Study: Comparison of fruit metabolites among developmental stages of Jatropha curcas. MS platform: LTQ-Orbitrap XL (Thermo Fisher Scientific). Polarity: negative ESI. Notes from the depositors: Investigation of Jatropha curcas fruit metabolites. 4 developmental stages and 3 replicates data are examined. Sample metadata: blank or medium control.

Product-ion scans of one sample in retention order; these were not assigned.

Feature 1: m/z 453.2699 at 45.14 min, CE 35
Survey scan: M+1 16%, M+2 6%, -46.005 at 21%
407.2776 | 100
435.0014 | 7

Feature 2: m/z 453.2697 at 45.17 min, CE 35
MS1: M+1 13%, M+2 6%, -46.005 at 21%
407.3324 | 100
434.9757 | 7

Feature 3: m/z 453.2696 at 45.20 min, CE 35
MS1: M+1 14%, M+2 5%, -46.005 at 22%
407.2444 | 100
434.7933 | 7

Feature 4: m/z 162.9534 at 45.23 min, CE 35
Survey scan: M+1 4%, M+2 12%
125.0195 | 80
127.0217 | 100

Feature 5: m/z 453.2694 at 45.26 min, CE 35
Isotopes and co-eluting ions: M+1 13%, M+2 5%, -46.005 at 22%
407.2295 | 100
434.9377 | 5

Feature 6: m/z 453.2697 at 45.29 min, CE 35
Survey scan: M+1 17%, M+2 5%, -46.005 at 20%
407.2411 | 100
434.8325 | 7

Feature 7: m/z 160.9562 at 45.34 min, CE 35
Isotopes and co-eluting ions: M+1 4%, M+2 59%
125.0372 | 100

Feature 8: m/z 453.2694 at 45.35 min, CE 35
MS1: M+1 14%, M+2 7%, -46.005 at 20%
407.2323 | 100
434.9108 | 6

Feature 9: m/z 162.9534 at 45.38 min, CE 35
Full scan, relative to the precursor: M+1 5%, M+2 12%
125.0811 | 90
127.0306 | 100

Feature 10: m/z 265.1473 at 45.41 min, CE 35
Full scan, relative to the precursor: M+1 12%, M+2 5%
96.9346 | 100

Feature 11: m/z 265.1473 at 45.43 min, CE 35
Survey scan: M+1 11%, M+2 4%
96.9811 | 100

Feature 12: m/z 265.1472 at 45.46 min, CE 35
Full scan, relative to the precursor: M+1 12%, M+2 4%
96.9626 | 100

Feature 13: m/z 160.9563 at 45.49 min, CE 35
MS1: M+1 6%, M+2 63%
124.9841 | 100

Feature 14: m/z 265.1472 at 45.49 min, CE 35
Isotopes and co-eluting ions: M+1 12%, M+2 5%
96.9565 | 100

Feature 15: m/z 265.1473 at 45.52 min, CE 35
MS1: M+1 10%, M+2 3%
96.9297 | 100

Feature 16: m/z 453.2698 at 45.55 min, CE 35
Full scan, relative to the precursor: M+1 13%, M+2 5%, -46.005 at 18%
407.2137 | 100
434.9465 | 5

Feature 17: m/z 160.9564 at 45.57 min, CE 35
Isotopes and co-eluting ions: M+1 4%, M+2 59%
124.9973 | 100

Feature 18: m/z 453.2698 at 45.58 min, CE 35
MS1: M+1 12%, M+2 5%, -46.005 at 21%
407.2506 | 100
434.8313 | 6

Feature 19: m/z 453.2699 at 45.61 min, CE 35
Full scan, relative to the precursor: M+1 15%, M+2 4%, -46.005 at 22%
407.2629 | 100
434.9516 | 6

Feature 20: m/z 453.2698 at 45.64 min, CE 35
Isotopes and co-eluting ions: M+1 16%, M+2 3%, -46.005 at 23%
407.2672 | 100
435.1357 | 5

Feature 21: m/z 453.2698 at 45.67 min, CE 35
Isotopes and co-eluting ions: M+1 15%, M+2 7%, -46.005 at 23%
407.2418 | 100
434.9600 | 6

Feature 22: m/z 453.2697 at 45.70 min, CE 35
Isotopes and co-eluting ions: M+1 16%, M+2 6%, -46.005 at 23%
407.2346 | 100
434.9914 | 7

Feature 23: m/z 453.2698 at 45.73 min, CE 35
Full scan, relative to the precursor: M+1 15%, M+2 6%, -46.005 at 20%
407.2571 | 100
434.8681 | 7

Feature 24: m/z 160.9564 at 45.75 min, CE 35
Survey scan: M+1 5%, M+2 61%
125.0639 | 100

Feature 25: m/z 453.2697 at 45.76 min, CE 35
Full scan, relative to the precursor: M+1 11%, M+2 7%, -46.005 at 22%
407.2738 | 100
434.9484 | 6

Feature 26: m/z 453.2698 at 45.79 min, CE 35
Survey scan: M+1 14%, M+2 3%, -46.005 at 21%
407.2495 | 100
434.9565 | 5

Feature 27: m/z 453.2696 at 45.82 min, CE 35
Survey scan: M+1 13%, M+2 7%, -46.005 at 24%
407.2375 | 100
434.8679 | 7

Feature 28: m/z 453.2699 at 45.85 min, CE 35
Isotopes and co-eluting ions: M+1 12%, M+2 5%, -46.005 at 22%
407.2462 | 100
434.9904 | 5

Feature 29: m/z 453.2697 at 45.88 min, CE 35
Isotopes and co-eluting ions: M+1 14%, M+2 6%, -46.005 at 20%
407.2213 | 100
434.8687 | 6

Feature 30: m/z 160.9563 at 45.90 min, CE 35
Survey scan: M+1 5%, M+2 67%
124.9480 | 100

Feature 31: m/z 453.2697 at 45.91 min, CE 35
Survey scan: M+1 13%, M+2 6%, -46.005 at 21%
407.2434 | 100
434.9456 | 6

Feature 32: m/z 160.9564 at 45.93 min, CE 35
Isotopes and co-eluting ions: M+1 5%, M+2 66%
125.0341 | 100

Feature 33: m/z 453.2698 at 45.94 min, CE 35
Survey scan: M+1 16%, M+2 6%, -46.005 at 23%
407.2487 | 100
434.8092 | 7

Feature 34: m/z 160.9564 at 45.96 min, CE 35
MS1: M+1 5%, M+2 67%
125.0151 | 100

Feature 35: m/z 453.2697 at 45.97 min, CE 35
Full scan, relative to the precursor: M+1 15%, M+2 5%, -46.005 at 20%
407.2135 | 100
435.0445 | 6

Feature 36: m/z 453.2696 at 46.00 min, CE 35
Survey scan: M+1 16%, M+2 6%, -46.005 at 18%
407.2284 | 100
434.9940 | 5

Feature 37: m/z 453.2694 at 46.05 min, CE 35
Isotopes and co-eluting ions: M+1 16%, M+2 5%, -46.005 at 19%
407.2500 | 100
434.8940 | 6

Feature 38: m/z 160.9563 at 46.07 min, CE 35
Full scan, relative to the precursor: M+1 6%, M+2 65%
125.0372 | 100

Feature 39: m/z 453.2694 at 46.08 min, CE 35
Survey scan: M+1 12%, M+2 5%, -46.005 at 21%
407.2465 | 100
435.0295 | 6

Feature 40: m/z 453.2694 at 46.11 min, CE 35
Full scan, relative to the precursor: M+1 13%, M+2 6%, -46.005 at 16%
407.2682 | 100
434.9234 | 8

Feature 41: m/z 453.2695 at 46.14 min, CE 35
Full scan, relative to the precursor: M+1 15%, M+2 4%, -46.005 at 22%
407.2457 | 100
435.0666 | 7

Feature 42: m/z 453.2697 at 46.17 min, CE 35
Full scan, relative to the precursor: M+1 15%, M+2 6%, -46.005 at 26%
407.2940 | 100
434.8902 | 7

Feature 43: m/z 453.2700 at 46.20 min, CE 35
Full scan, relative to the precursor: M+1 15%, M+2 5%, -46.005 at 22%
407.2132 | 100
434.9682 | 7

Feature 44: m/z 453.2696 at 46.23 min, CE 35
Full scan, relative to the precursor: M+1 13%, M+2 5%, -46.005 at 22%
407.2645 | 100
435.1008 | 5

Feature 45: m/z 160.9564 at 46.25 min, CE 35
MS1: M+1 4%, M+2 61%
124.9772 | 100

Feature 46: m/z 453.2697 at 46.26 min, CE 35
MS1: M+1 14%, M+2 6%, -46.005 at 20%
407.2475 | 100
434.9954 | 6

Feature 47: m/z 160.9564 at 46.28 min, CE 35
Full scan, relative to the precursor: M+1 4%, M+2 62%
124.9661 | 100

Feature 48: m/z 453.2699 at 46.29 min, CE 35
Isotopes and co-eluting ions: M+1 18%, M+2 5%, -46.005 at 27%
407.2591 | 100
434.8881 | 6

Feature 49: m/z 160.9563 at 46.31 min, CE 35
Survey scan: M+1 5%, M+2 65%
125.0361 | 100

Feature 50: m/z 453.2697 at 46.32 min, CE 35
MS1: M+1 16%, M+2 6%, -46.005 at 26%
407.2511 | 100
434.9323 | 6

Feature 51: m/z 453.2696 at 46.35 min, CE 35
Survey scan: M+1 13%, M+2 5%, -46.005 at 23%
407.2330 | 100
434.8478 | 7

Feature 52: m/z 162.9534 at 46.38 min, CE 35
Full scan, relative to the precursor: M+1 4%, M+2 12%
125.0439 | 100
127.0581 | 92

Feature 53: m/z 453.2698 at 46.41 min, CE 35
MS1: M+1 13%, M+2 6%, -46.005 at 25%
407.2259 | 100
434.8580 | 7

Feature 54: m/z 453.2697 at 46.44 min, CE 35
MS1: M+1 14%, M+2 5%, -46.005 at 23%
407.2763 | 100
434.9833 | 6

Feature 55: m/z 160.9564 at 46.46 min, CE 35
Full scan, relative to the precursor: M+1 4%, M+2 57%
125.0432 | 100

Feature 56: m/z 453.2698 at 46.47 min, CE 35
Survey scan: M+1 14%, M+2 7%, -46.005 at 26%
407.2633 | 100
434.8343 | 7

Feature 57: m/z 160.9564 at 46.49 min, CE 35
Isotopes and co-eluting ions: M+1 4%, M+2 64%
124.9549 | 100

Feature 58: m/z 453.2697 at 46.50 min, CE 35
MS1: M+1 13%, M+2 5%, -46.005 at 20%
407.2600 | 100
434.9131 | 7

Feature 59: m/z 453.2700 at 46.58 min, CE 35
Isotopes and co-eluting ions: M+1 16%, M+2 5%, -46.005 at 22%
407.2956 | 100
434.8965 | 7

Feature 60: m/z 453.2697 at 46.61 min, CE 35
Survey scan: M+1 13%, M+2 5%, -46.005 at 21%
407.3056 | 100
434.9989 | 6

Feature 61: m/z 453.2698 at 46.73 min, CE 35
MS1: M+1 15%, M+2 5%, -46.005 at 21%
407.2702 | 100
435.0871 | 6

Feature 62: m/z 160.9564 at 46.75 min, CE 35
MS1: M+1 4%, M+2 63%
125.0923 | 100

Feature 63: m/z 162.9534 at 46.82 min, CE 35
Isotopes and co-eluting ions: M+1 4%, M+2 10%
119.0903 | 6
124.9721 | 100
126.9960 | 81

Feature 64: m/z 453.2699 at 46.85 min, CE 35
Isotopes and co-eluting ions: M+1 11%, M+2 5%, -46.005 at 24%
406.7870 | 10
407.3927 | 100
435.0293 | 7

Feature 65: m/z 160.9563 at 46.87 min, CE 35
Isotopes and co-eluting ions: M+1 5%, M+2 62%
125.0388 | 100

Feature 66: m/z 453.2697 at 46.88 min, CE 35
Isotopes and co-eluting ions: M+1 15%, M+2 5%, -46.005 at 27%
407.2564 | 100
434.9961 | 6

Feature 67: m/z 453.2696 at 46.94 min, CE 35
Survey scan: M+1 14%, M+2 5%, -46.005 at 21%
407.2156 | 100
435.0368 | 6

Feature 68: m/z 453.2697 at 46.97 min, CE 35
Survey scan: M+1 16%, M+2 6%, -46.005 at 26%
407.2777 | 100
435.0456 | 5

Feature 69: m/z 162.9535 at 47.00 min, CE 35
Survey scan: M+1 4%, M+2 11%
119.1307 | 6
125.0993 | 91
127.0404 | 100

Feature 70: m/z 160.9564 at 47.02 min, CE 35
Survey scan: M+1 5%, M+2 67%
124.9892 | 100

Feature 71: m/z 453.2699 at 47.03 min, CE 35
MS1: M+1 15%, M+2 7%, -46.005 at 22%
407.2434 | 100
435.0415 | 5

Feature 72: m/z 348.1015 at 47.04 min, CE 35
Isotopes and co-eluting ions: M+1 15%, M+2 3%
207.0548 | 100
304.0775 | 81

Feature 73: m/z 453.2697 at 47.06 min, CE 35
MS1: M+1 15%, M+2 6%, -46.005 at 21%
407.2651 | 100
434.9600 | 6

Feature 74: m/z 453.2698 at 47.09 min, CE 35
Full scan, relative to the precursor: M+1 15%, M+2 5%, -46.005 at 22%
407.2390 | 100
434.9875 | 7
